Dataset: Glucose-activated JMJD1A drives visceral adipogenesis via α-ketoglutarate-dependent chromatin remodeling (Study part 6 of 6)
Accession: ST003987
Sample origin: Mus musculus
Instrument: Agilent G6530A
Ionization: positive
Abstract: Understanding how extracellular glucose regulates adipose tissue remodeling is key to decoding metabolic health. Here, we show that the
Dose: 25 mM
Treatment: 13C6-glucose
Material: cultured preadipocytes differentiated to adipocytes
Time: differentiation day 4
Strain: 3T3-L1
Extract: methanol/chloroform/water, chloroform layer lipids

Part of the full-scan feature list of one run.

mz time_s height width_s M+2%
183.089 192 3.3e2 21 -
595.260 193 3.6e2 3 -
448.284 193 2.9e2 15 -
219.022 194 3.3e2 22 -
134.082 196 4.8e2 4 -
119.091 197 5.5e2 12 -
163.134 197 4.0e2 26 -
219.174 200 3.7e2 21 -
253.182 200 3.3e2 12 -
193.971 200 2.8e2 5 -
312.326 201 5.1e2 36 -
107.071 202 3.3e2 16 -
101.108 202 6.7e2 92 -
155.109 202 3.4e2 6 -
269.214 203 4.1e2 3 -
253.187 203 3.8e2 5 -
163.076 203 3.6e2 9 -
100.111 204 6.6e2 7 -
252.186 205 7.9e2 15 -
187.132 205 5.3e2 6 -
173.152 205 4.9e2 8 -
193.975 205 3.6e2 6 -
117.095 205 3.0e2 26 -
148.095 206 2.9e2 21 -
207.160 206 4.1e2 21 -
205.142 206 3.5e2 11 -
115.113 207 4.1e2 9 -
111.087 207 2.9e2 9 -
854.059 208 4.0e2 51 -
237.183 208 5.6e2 20 -
365.359 209 4.9e2 68 -
366.373 209 3.9e2 9 -
100.113 210 5.9e2 6 -
205.066 211 3.8e2 10 -
139.119 212 3.1e2 20 -
223.064 212 6.5e2 19 -
209.083 212 3.7e2 20 -
280.163 212 3.1e2 5 -
252.186 213 7.9e2 15 -
163.074 213 4.3e2 9 -
249.170 213 3.6e2 7 -
129.055 213 3.4e2 7 -
392.292 213 2.8e2 7 -
219.175 214 3.3e2 5 -
392.285 214 3.7e2 32 -
407.300 215 4.4e2 3 -
329.003 216 7.6e2 11 -
327.007 216 7.2e2 15 -
401.288 216 3.0e2 4 -
639.289 216 5.2e2 3 -
251.002 216 3.8e2 7 -
396.351 217 3.2e2 23 -
296.242 218 4.8e2 97 -
436.340 218 4.2e2 36 -
107.072 218 3.6e2 5 -
280.160 218 3.1e2 11 -
252.995 218 3.0e2 5 -
269.214 220 5.8e2 38 -
111.047 220 3.0e2 8 -
121.958 220 2.9e2 9 -
252.190 220 6.7e2 6 -
237.179 220 3.3e2 3 -
205.069 221 3.8e2 11 -
134.080 221 3.4e2 15 -
155.107 221 2.9e2 13 -
133.088 222 4.4e2 27 -
372.254 222 4.1e2 26 -
255.231 222 2.8e2 29 -
249.170 224 3.8e2 14 -
123.054 224 3.7e2 19 -
172.147 225 7.6e2 80 -
187.130 225 6.0e2 25 -
149.060 227 4.7e2 5 -
227.200 227 4.3e2 23 -
165.077 227 3.6e2 12 -
199.170 227 3.2e2 11 -
252.189 228 8.1e2 9 -
396.351 228 2.9e2 8 -
183.089 229 4.6e2 31 -
237.183 229 4.4e2 29 -
100.111 232 5.8e2 13 -
647.235 233 2.8e2 3 -
149.059 234 8.0e2 15 -
219.175 234 4.3e2 16 -
113.132 234 3.0e2 5 -
129.101 236 1.1e3 38 -
147.072 236 2.9e2 5 -
252.187 238 8.4e2 10 -
205.067 238 3.8e2 17 -
296.241 239 4.2e2 23 -
392.285 239 3.4e2 24 -
207.160 240 3.9e2 25 -
107.071 241 2.9e2 9 -
111.089 242 5.4e2 9 -
147.068 242 3.4e2 7 -
163.134 242 3.4e2 8 -
109.103 242 2.9e2 15 -
312.326 243 5.1e2 40 -
210.113 243 3.2e2 5 -
225.131 244 6.6e2 25 -
343.292 245 3.1e2 5 -
183.086 246 4.9e2 6 -
156.152 246 2.8e2 5 -
284.295 247 4.5e2 15 -
365.360 247 3.4e2 23 -
436.340 248 4.4e2 33 -
248.164 248 5.6e2 39 -
187.129 248 5.0e2 16 -
460.264 248 3.7e2 4 -
165.074 249 3.8e2 9 -
205.065 249 3.2e2 6 -
112.075 250 4.7e2 16 -
207.157 250 3.9e2 10 -
185.119 250 3.0e2 5 -
199.170 250 3.8e2 32 -
147.067 250 3.3e2 7 -
129.055 251 3.0e2 5 -
132.102 251 3.0e2 9 -
101.064 251 2.9e2 17 -
312.324 252 3.9e2 15 -
134.079 252 3.5e2 36 -
223.067 252 3.0e2 19 -
396.351 253 3.6e2 23 -
114.093 253 3.3e2 19 -
185.153 253 3.2e2 14 -
252.187 254 8.2e2 11 -
111.117 254 4.1e2 15 -
168.036 255 3.3e2 15 -
854.060 256 3.8e2 47 -
127.084 258 3.2e2 11 -
625.275 258 3.6e2 5 -
111.092 259 5.9e2 10 -
625.270 259 2.9e2 5 -
280.165 259 2.9e2 11 -
183.089 260 5.0e2 23 -
130.160 260 1.0e3 78 -
396.351 260 4.7e2 13 -
163.133 260 2.9e2 23 -
252.190 262 7.2e2 5 -
219.178 262 5.0e2 7 -
119.090 262 6.8e2 9 -
392.284 262 4.0e2 7 -
149.061 262 4.0e2 7 -
248.168 262 3.6e2 7 -
109.100 262 2.8e2 15 -
311.168 263 3.3e2 7 -
141.114 263 3.8e2 4 -
436.341 264 5.0e2 40 -
107.072 264 4.8e2 5 -
269.212 264 4.3e2 7 -
237.182 265 5.0e2 23 -
472.433 266 2.9e2 15 -
252.186 267 7.5e2 3 -
280.164 267 3.6e2 4 -
386.271 267 9.4e2 75 -
312.328 267 5.2e2 21 -
223.062 267 3.1e2 23 -
366.371 268 5.4e2 60 -
241.213 268 2.8e2 16 -
183.089 269 4.9e2 20 -
113.132 269 3.0e2 14 -
112.074 270 4.4e2 5 -
109.101 270 3.4e2 17 -
119.088 271 6.9e2 13 -
225.130 272 5.8e2 8 -
296.242 272 5.5e2 36 -
448.282 272 3.3e2 5 -
235.168 272 3.0e2 17 -
187.129 273 5.3e2 34 -
155.105 273 3.5e2 15 -
209.191 273 3.0e2 7 -
123.053 273 3.4e2 29 -
133.086 273 2.8e2 11 -
135.108 275 6.1e2 12 -
288.252 275 4.9e2 11 -
252.190 275 7.8e2 28 -
297.243 275 5.7e2 13 -
667.317 275 4.2e2 4 -
116.106 275 2.9e2 21 -
191.179 276 1.0e3 12 -
130.087 276 7.8e2 27 -
332.279 276 5.2e2 13 -
207.160 276 4.2e2 14 -
209.194 277 4.0e2 7 -
205.142 277 2.9e2 9 -
252.186 277 9.0e2 5 -
693.991 277 3.8e2 31 -
237.184 277 3.6e2 11 -
112.076 278 6.0e2 33 -
133.081 278 3.3e2 3 -
280.159 279 3.5e2 21 -
130.050 279 3.7e2 36 -
209.082 279 3.0e2 6 -
129.054 280 3.3e2 19 -
253.215 281 4.6e2 11 -
269.215 281 4.4e2 8 -
241.213 282 3.5e2 5 -
225.132 283 6.2e2 27 -
312.324 283 4.9e2 21 -
343.152 284 9.3e2 6 -
164.079 284 5.6e2 5 -
124.094 284 2.9e2 33 -
111.091 286 6.7e2 66 -
252.186 287 7.0e2 6 -
147.069 287 3.7e2 13 -
294.205 287 3.8e2 3 -
102.127 287 3.2e2 21 -
113.131 287 3.0e2 9 -
311.257 288 8.6e2 5 -
183.090 288 5.2e2 5 -
366.371 288 5.0e2 21 -
107.074 289 3.0e2 12 -
153.093 289 2.8e2 12 -
387.275 289 3.5e2 13 -
148.094 289 3.0e2 16 -
207.166 290 5.3e2 10 -
253.213 290 4.8e2 10 -
134.079 290 3.5e2 6 -
127.084 291 4.9e2 38 -
265.218 291 3.4e2 9 -
223.064 292 8.6e2 8 -
130.088 292 7.7e2 13 -
221.037 292 2.8e2 6 -
297.084 293 5.0e2 6 -
222.110 293 3.0e2 5 -
403.233 293 2.8e2 12 -
183.086 294 5.1e2 5 -
132.102 294 3.5e2 5 -
147.078 295 7.7e2 3 -
116.106 295 2.9e2 18 -
109.101 295 2.9e2 8 -
244.263 296 6.3e2 8 -
149.061 296 4.0e2 19 -
253.214 296 3.9e2 5 -
237.183 296 3.8e2 11 -
165.080 297 8.4e2 10 -
225.129 297 5.7e2 11 -
312.324 297 5.5e2 6 -
288.254 297 5.2e2 5 -
129.055 297 3.4e2 5 -
225.134 297 5.6e2 12 -
365.137 297 4.6e2 7 -
207.162 297 4.0e2 6 -
183.089 298 3.4e2 5 -
388.208 299 1.1e3 7 -
241.213 299 3.5e2 10 -
168.123 299 3.1e2 7 -
124.090 299 2.9e2 9 -
112.075 299 4.8e2 12 -
277.177 299 3.3e2 7 -
235.167 300 6.3e2 5 -
269.213 300 5.0e2 21 -
374.196 300 4.6e2 7 -
147.070 300 2.9e2 9 -
221.119 301 3.0e2 5 -
161.097 301 5.6e2 7 -
255.231 301 4.2e2 10 -
269.211 301 3.9e2 5 -
133.088 303 3.4e2 11 -
207.165 304 5.2e2 20 -
436.341 304 4.4e2 25 -
316.229 304 3.7e2 4 -
199.171 305 4.8e2 5 -
225.133 306 6.0e2 8 -
239.150 306 3.4e2 18 -
253.214 306 2.9e2 7 -
616.175 307 6.3e2 9 -
101.069 307 3.1e2 7 -
205.068 307 3.1e2 13 -
241.213 308 2.8e2 17 -
187.131 309 5.0e2 26 -
127.083 309 5.4e2 26 -
372.254 309 4.4e2 11 -
148.094 309 3.1e2 9 -
396.349 310 3.6e2 25 -
468.393 310 3.1e2 5 -
112.076 311 6.1e2 62 -
196.129 311 3.3e2 9 -
188.131 312 3.0e2 11 -
237.183 313 4.1e2 5 -
304.290 313 3.8e2 5 -
101.065 313 2.9e2 3 -
269.245 313 6.7e2 7 -
335.282 313 2.9e2 7 -
200.199 314 6.9e2 10 -
312.324 314 4.8e2 26 -
396.338 314 4.0e2 4 -
183.090 314 3.8e2 18 -
300.253 315 2.8e2 8 -
269.240 315 5.1e2 7 -
372.306 315 3.6e2 5 -
352.305 317 4.4e2 3 -
219.175 317 3.2e2 18 -
308.279 317 7.1e2 7 -
468.307 317 4.7e2 4 -
291.252 318 1.1e3 7 -
366.371 318 5.6e2 165 -
255.232 318 4.3e2 21 -
854.059 318 4.2e2 44 -
269.214 318 4.0e2 7 -
123.054 319 3.3e2 15 -
225.131 319 6.9e2 29 -
414.303 319 5.4e2 60 -
203.120 319 2.9e2 5 -
130.160 320 7.6e2 35 -
107.070 320 6.4e2 7 -
111.046 320 4.2e2 10 -
183.086 320 3.1e2 7 -
259.191 321 7.6e2 6 -
185.117 321 4.1e2 11 -
129.055 322 4.0e2 7 -
436.344 322 3.4e2 4 -
427.378 323 3.4e2 8 -
109.075 323 4.5e2 17 -
324.216 323 2.9e2 5 -
134.080 323 2.9e2 27 -
365.358 324 3.7e2 44 -
147.066 324 3.4e2 13 -
185.119 325 3.4e2 7 -
104.071 325 3.0e2 5 -
127.087 325 4.0e2 12 -
269.216 326 4.2e2 8 -
142.121 326 3.2e2 27 -
130.089 327 5.1e2 7 -
924.011 328 4.5e2 229 -
168.122 328 3.6e2 7 -
297.242 328 3.2e2 21 -
289.291 329 8.8e2 12 -
378.246 330 2.8e2 3 -
339.344 331 5.0e2 74 -
436.341 331 4.8e2 19 -
259.154 331 3.5e2 8 -
101.065 331 3.1e2 14 -
241.213 331 3.3e2 5 -
308.283 331 3.1e2 7 -
372.254 332 3.6e2 13 -
398.324 333 5.7e2 7 -
133.085 333 3.0e2 8 -
183.090 334 4.4e2 20 -
125.068 334 3.1e2 13 -
392.287 334 4.3e2 67 -
148.095 334 3.0e2 12 -
497.333 335 9.2e2 4 -
520.322 335 3.8e2 3 -
448.287 335 3.3e2 26 -
296.243 336 6.0e2 50 -
185.113 336 4.2e2 9 -
207.160 336 3.4e2 10 -
387.274 336 3.3e2 17 -
339.341 336 3.2e2 5 -
122.096 336 3.1e2 14 -
135.102 337 7.0e2 22 -
555.293 338 5.9e2 4 -
269.216 338 4.7e2 5 -
114.092 338 3.6e2 7 -
117.092 338 3.3e2 9 -
149.062 338 3.1e2 7 -
129.057 338 2.8e2 16 -
401.290 338 3.4e2 13 -
693.993 338 3.1e2 16 -
207.164 338 3.0e2 3 -
172.147 339 7.6e2 68 -
100.112 339 6.7e2 106 -
414.300 339 4.8e2 15 -
165.077 339 3.4e2 36 -
237.183 340 4.0e2 28 -
165.080 340 3.0e2 5 -
196.128 340 2.9e2 5 -
205.081 341 3.4e2 5 -
363.293 341 3.2e2 3 -
524.296 341 2.9e2 3 -
452.275 342 1.2e3 3 -
225.129 342 6.4e2 6 -
282.280 342 3.4e2 11 -
113.132 343 4.6e2 8 -
253.212 343 2.9e2 10 -
367.238 344 8.5e2 5 -
297.245 344 3.3e2 10 -
284.293 344 2.8e2 30 -
155.109 344 4.4e2 9 -
109.101 344 3.2e2 37 -
111.048 344 3.0e2 9 -
366.374 345 4.9e2 8 -
415.316 346 4.8e2 6 -
141.113 346 3.1e2 3 -
482.320 347 8.6e2 5 -
227.200 347 3.5e2 7 -
168.124 347 3.4e2 21 -
116.107 348 4.2e2 9 -
417.335 348 3.9e2 5 -
609.276 348 3.5e2 12 -
134.082 348 3.4e2 12 -
187.129 348 5.9e2 36 -
225.132 349 6.1e2 23 -
127.083 349 4.1e2 9 -
115.076 349 2.9e2 18 -
581.305 350 6.6e2 5 -
205.081 350 3.7e2 5 -
365.357 350 4.5e2 33 -
209.198 350 3.3e2 13 -
